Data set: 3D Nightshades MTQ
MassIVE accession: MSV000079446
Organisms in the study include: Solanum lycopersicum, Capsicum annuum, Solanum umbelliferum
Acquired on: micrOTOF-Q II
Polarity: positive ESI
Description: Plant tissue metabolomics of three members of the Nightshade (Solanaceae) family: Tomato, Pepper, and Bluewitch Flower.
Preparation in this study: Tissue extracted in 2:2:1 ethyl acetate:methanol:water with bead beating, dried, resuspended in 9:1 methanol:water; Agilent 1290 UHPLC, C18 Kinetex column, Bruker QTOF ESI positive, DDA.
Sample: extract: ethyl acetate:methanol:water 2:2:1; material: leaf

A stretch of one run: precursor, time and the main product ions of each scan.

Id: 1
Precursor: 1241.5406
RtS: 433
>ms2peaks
593.634   21
621.647   100
622.647   42
623.656   8
623.784   38
624.788   20
639.666   15
643.642   40
644.645   28
645.627   7

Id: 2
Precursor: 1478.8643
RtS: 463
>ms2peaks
533.251   3
593.274   10
607.291   100
608.292   42
609.295   7
871.575   80
872.577   46
873.578   13

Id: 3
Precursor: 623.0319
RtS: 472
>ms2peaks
331.956   19
393.977   20
455.984   18
475.993   24
477.992   32
540.006   100
558.017   25
561.284   20
621.304   53
623.032   64

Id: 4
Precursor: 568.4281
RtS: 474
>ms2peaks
105.070   56
119.086   100
131.086   51
133.102   65
145.102   88
157.102   71
197.134   49
209.135   61
211.149   47
338.262   53

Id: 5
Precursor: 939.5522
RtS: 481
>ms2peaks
556.195   45
557.200   26
558.201   12
597.197   15
629.224   100
630.227   47
631.226   24
661.251   71
662.252   42
663.254   17

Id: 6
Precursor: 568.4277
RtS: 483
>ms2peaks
105.069   53
107.087   52
119.087   83
133.101   65
143.087   58
145.104   100
157.102   83
197.136   65
209.135   68
338.263   71

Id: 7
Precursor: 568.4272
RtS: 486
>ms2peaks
119.084   62
143.087   65
145.101   100
157.102   52
183.117   43
197.135   43
209.134   61
223.151   45
338.262   69
430.324   47

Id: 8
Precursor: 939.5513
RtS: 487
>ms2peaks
556.196   100
557.198   50
558.197   21
569.201   6
574.206   8
629.224   36
630.224   19
631.228   10
661.253   21
662.252   12

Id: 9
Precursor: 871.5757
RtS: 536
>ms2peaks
533.509   32
534.513   11
592.550   41
593.558   100
594.561   34
595.564   6

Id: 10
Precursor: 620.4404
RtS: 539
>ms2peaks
160.124   69
161.134   4
165.168   39
192.168   100
193.170   17
205.215   4
540.258   6

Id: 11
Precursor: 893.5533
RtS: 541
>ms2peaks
538.487   4
539.490   100
540.495   30
541.503   7
542.490   3
615.539   13
616.563   4

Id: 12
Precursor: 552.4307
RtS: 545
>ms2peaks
119.086   100
133.101   51
145.103   70
147.118   39
157.103   43
171.117   43
195.117   37
197.137   60
211.147   49
460.370   54

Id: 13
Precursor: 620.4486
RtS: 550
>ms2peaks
160.053   42
161.059   17
192.079   100
337.271   18
341.302   21
475.999   15
477.990   33
540.000   66
541.000   16
558.011   34

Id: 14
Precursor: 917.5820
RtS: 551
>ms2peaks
503.242   30
521.255   27
552.269   31
565.246   51
579.258   100
580.261   46
607.252   48
639.282   57
640.285   25
915.606   27

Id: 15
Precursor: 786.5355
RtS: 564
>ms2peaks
123.092   24
124.088   100
125.087   9
383.145   9
439.209   23
495.269   52
496.273   19
551.331   38
552.334   14
607.392   15

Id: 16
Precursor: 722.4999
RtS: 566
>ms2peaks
383.141   11
439.204   34
495.266   100
496.267   38
551.328   88
552.332   29
607.391   36
608.391   18
663.456   10
685.436   19

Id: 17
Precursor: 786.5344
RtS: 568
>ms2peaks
101.072   5
123.089   18
124.088   100
125.082   7
439.205   7
495.265   16
496.268   8
551.321   28
552.327   12
607.393   10

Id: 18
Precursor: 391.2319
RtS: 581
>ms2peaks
177.090   100
178.096   23
207.100   31
253.135   3
283.152   14
329.193   7
389.248   7

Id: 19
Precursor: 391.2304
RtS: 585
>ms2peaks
177.089   100
178.093   11
207.098   19
208.098   14
253.144   8
283.156   7
389.247   4

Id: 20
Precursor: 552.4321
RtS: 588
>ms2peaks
105.069   33
157.100   34
205.159   60
309.225   32
336.245   69
349.253   32
380.303   30
459.360   44
472.366   100
473.373   37

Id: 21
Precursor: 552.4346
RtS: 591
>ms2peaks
145.104   25
205.160   38
267.212   24
283.208   23
336.244   62
349.249   29
380.304   38
459.359   37
472.365   100
473.371   39

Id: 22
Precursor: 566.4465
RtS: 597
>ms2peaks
95.086   48
105.069   41
119.087   100
121.103   63
145.102   76
157.103   53
209.134   72
211.150   46
265.198   46
474.385   55

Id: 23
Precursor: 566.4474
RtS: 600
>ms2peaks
105.070   73
119.088   73
121.103   86
145.103   100
157.101   70
159.119   61
197.133   70
209.135   72
211.149   59
474.386   58

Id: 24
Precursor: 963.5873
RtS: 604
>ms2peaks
516.221   10
533.226   12
534.225   13
549.246   14
561.216   8
593.245   21
594.248   13
621.236   100
622.240   44
623.241   8

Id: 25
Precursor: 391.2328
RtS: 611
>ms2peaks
177.090   100
207.101   25
208.100   10
253.140   16
283.164   8
329.194   6
389.262   5

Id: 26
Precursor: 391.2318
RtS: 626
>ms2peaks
177.090   100
178.097   14
207.099   45
253.143   6
283.160   7
329.200   5
330.191   7
389.246   9

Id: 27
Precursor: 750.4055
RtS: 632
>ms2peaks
653.310   4
655.323   3
693.362   7
694.364   5
695.343   4
696.347   4
709.380   100
710.382   40
711.378   69
712.388   23

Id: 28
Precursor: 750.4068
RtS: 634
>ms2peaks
693.363   4
709.382   100
710.383   50
711.378   54
712.384   12

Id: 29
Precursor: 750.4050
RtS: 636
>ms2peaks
693.347   8
694.350   4
709.381   100
710.387   52
711.378   55
712.386   16

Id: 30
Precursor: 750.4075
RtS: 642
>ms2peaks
693.350   6
709.383   100
710.386   45
711.382   50
712.382   13

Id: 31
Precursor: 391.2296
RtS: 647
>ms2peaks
177.090   100
178.092   27
207.100   19
253.142   12
283.146   10

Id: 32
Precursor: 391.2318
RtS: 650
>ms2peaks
176.949   5
177.091   100
178.092   13
207.101   33
208.100   3
210.092   4
253.148   4
283.163   6

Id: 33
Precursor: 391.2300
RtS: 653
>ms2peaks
177.091   100
178.094   18
207.100   23
253.143   5
254.150   4
283.151   17
284.164   4
329.200   4
389.255   5
